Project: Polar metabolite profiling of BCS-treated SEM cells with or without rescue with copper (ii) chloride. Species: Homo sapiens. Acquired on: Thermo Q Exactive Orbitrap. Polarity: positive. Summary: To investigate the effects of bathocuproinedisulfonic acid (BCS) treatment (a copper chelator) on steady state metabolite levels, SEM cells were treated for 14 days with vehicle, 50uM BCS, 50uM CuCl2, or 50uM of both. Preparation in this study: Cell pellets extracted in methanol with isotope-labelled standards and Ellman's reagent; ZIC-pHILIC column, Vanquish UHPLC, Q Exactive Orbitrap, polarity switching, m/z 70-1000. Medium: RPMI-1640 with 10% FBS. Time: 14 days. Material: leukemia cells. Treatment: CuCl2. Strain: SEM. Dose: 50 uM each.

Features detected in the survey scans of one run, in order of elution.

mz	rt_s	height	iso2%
206.943	1125	1.8e5	-
107.070	1125	1.2e5	-
498.830	1125	1.2e5	-
256.059	1125	1.2e5	-
290.268	1125	1.0e5	-
137.096	1125	9.3e4	-
374.855	1125	8.2e4	-
251.000	1126	1.7e5	-
233.175	1126	1.4e5	-
175.090	1126	1.4e5	-
171.099	1126	1.3e5	-
172.170	1126	9.0e4	-
140.971	1128	6.4e5	-
202.922	1128	2.4e5	-
213.160	1128	1.7e5	-
195.088	1128	1.2e5	-
239.128	1128	1.2e5	-
170.118	1128	1.0e5	-
142.086	1128	9.0e4	-
279.093	1128	8.7e4	-
452.320	1128	8.4e4	-
296.050	1128	7.7e4	-
434.333	1129	1.0e5	-
123.100	1129	6.7e4	-
168.123	1131	1.2e5	-
139.075	1131	8.4e4	-
119.085	1131	7.7e4	-
211.169	1131	7.2e4	-
970.741	1131	6.9e4	-
194.118	1132	1.2e5	-
167.034	1132	8.9e4	-
162.929	1132	8.4e4	-
175.180	1132	8.0e4	-
235.154	1132	7.9e4	-
128.107	1132	6.1e4	-
190.199	1134	1.1e5	-
872.764	1134	6.2e4	-
223.096	1134	6.1e4	-
167.107	1135	1.2e5	-
568.782	1137	2.2e5	-
168.138	1137	1.2e5	-
84.911	1137	1.0e5	-
83.060	1137	9.9e4	-
714.762	1137	9.1e4	-
674.741	1137	8.5e4	-
118.123	1137	8.0e4	-
135.102	1138	7.8e5	-
356.855	1138	6.5e5	-
396.846	1138	5.3e5	-
462.819	1138	3.3e5	-
502.812	1138	1.8e5	-
440.837	1138	1.5e5	-
153.091	1138	1.2e5	-
502.838	1138	1.2e5	-
113.107	1138	1.2e5	-
268.902	1138	1.2e5	-
524.820	1138	1.2e5	-
670.801	1138	1.1e5	-
287.221	1138	9.4e4	-
608.802	1138	9.4e4	-
630.780	1138	9.1e4	-
80.049	1138	9.1e4	-
692.778	1138	9.0e4	-
124.087	1138	8.9e4	-
328.010	1138	8.9e4	-
546.803	1138	8.6e4	-
652.763	1138	8.6e4	-
480.855	1138	8.3e4	-
608.776	1138	8.0e4	-
564.836	1138	6.8e4	-
237.196	1138	6.7e4	-
648.817	1138	6.1e4	-
130.123	1138	6.1e4	-
330.876	1138	6.0e4	-
334.873	1140	2.1e5	-
584.756	1140	1.2e5	-
102.055	1140	1.2e5	-
418.855	1140	1.2e5	-
224.912	1140	1.2e5	-
252.890	1140	1.0e5	-
292.882	1140	8.3e4	-
542.857	1140	8.0e4	-
686.770	1140	7.4e4	-
186.918	1140	6.6e4	-
228.910	1140	6.5e4	-
158.118	1140	6.2e4	-
372.828	1141	3.9e5	-
412.821	1141	2.9e5	-
478.793	1141	2.2e5	-
518.786	1141	1.3e5	-
456.811	1141	9.5e4	-
434.829	1141	8.9e4	-
312.891	1141	8.8e4	-
160.097	1141	7.8e4	-
306.857	1143	7.8e5	-
428.794	1143	2.4e5	-
494.767	1143	1.8e5	-
268.864	1143	1.5e5	-
350.847	1143	1.3e5	-
196.938	1143	1.2e5	-
